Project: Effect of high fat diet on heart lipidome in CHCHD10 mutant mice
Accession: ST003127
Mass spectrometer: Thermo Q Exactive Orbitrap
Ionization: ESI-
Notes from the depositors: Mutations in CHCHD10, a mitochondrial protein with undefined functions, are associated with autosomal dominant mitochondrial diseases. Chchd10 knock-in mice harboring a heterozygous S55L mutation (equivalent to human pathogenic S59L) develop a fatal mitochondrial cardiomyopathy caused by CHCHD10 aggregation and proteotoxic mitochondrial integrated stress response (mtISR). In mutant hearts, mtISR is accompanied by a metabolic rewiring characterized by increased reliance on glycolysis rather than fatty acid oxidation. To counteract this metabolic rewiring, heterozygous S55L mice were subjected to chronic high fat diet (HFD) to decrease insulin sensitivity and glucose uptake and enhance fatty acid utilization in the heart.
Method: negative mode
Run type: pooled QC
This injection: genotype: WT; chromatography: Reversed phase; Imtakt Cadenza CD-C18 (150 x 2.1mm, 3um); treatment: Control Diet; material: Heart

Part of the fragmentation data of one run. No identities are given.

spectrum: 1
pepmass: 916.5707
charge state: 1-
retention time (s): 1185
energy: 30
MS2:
• 128.960(999)
• 281.249(487)
• 128.035(325)
• 283.265(294)
• 175.026(247)
• 239.973(246)
• 136.911(231)
• 365.344(228)
• 221.107(220)
• 156.070(219)

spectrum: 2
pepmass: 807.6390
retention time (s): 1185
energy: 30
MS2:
• 255.233(999)
• 256.236(554)
• 283.264(425)
• 747.574(378)
• 284.268(273)
• 78.959(109)
• 168.043(107)
• 746.592(53)

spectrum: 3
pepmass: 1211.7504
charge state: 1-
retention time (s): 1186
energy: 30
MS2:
• 152.996(999)
• 279.233(549)
• 78.959(292)
• 305.249(244)
• 433.237(123)

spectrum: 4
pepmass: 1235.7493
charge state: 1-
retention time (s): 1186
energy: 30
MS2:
• 152.996(999)
• 279.233(443)
• 78.959(245)
• 281.249(104)
• 415.224(78)

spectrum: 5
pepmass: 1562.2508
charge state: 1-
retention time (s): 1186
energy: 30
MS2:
• 743.606(999)
• 168.043(549)
• 78.959(345)
• 91.808(328)
• 371.554(50)
• 1102.819(49)
• 1460.404(49)
• 569.717(49)
• 1555.934(48)
• 630.741(47)

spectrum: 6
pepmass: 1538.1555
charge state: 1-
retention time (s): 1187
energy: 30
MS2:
• 91.808(999)
• 303.234(855)
• 1177.026(157)
• 178.057(128)
• 398.897(123)
• 279.231(122)
• 632.040(115)
• 212.064(114)
• 381.072(107)
• 189.046(104)

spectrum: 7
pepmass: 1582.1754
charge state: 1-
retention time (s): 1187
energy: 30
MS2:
• 331.265(999)
• 283.264(835)
• 794.568(323)
• 284.269(103)
• 78.959(88)
• 419.062(75)
• 371.153(72)
• 329.252(69)
• 251.685(65)
• 773.564(64)

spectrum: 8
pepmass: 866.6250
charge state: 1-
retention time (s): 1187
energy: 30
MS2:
• 329.248(999)
• 339.326(698)
• 806.608(286)
• 152.996(258)
• 779.568(167)
• 255.232(166)
• 534.010(158)
• 216.951(131)
• 73.019(118)

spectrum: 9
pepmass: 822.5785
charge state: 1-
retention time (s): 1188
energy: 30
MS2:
• 281.249(999)
• 283.264(369)
• 772.587(235)
• 61.988(85)
• 168.043(71)
• 331.265(48)
• 78.959(43)

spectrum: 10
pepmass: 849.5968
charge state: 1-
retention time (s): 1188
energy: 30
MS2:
• 61.988(999)

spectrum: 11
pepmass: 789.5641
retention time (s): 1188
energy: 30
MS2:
• 327.233(999)
• 328.237(633)
• 283.268(589)
• 789.557(504)
• 279.233(443)
• 78.959(439)
• 196.038(333)
• 479.331(325)
• 478.331(300)
• 281.247(184)

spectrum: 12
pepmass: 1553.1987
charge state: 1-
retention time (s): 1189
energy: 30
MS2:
• 331.264(999)
• 283.264(758)
• 794.569(296)
• 740.566(108)
• 766.294(94)
• 695.267(91)
• 140.012(88)
• 212.244(83)
• 143.011(82)
• 358.936(82)

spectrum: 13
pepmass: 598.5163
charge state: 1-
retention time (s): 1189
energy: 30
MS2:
• 61.988(999)

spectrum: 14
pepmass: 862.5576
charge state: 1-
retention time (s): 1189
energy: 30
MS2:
• 331.264(999)
• 283.264(611)
• 794.578(352)
• 284.269(79)
• 309.271(58)
• 231.808(49)
• 325.184(45)
• 199.089(44)
• 282.259(43)
• 136.914(42)

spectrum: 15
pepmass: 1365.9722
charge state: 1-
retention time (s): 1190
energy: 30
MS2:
• 876.676(999)
• 1147.168(936)
• 979.948(909)
• 1295.502(875)
• 707.965(850)
• 314.108(840)
• 357.201(837)
• 118.058(799)
• 221.951(786)
• 219.276(765)

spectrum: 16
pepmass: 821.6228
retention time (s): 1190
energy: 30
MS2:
• 61.988(999)
• 281.249(498)
• 78.959(265)
• 331.265(243)
• 168.044(198)
• 332.269(120)
• 772.582(115)
• 309.282(97)
• 769.617(84)
• 771.624(81)

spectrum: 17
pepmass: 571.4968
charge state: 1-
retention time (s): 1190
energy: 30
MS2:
• 276.598(999)
• 155.555(997)
• 141.645(967)
• 171.262(918)
• 195.057(899)
• 108.188(885)
• 413.022(870)
• 120.027(836)
• 82.384(815)
• 90.625(810)

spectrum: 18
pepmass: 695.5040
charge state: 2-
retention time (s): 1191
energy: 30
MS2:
• 115.921(999)
• 158.975(570)
• 100.933(71)
• 91.809(48)

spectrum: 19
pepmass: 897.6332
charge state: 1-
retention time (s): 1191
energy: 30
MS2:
• 112.986(999)
• 341.873(65)
• 462.467(58)
• 302.703(52)
• 132.879(51)
• 278.162(50)
• 90.035(48)
• 308.694(48)
• 131.024(47)
• 82.096(44)

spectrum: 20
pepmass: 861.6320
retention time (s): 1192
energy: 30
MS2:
• 308.268(999)
• 325.184(813)
• 283.265(632)
• 307.265(507)
• 331.266(418)
• 309.271(406)
• 284.267(282)
• 285.270(130)
• 801.609(109)
• 279.233(96)

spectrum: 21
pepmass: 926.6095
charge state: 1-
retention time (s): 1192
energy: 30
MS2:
• 112.986(999)
• 819.951(73)
• 386.952(64)
• 92.027(54)

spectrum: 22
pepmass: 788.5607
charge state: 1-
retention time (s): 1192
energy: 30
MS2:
• 327.233(999)
• 283.239(352)
• 478.331(351)
• 788.561(302)
• 78.959(271)
• 281.249(192)
• 196.038(188)
• 283.266(159)
• 460.319(151)
• 140.012(151)

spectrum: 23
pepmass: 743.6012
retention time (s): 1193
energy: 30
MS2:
• 279.233(999)
• 280.238(803)
• 283.264(458)
• 168.043(342)
• 78.959(334)
• 281.249(241)
• 743.612(219)
• 284.268(93)
• 140.012(65)
• 219.047(59)

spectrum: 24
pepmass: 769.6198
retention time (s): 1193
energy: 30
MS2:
• 305.249(999)
• 306.252(875)
• 283.264(630)
• 284.268(442)
• 78.959(155)
• 140.012(122)
• 168.043(89)
• 196.039(71)
• 480.309(54)

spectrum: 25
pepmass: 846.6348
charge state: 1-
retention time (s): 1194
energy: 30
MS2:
• 61.988(999)
• 329.248(235)
• 78.959(225)
• 281.248(114)
• 168.043(108)
• 796.637(85)
• 769.614(84)
• 778.563(78)
• 749.155(66)
• 415.496(62)

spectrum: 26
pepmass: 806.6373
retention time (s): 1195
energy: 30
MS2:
• 255.233(999)
• 283.264(365)
• 746.574(267)
• 78.959(162)
• 168.043(121)
• 297.279(71)
• 329.249(54)

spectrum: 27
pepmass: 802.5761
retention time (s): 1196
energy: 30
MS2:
• 743.609(999)
• 355.264(632)
• 78.959(621)
• 168.043(593)
• 464.313(221)
• 802.572(139)
• 265.148(132)
• 311.275(105)
• 140.012(65)
• 279.232(64)

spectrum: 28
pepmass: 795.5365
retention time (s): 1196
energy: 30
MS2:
• 331.264(999)
• 332.268(720)
• 283.264(694)
• 284.268(348)
• 279.233(126)
• 140.012(105)
• 78.959(96)
• 196.038(90)
• 280.236(61)
• 303.233(57)

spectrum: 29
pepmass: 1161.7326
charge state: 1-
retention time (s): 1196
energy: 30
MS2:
• 152.996(999)
• 279.234(128)
• 78.959(116)
• 253.217(97)
• 622.893(77)
• 281.250(70)
• 625.774(70)
• 968.004(69)
• 176.116(68)
• 61.967(54)

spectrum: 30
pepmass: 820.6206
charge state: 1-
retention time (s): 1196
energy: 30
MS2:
• 61.988(999)
• 78.959(668)
• 283.266(664)
• 269.250(509)
• 357.281(496)
• 770.621(449)
• 168.043(437)
• 331.264(394)
• 255.233(280)
• 312.298(261)
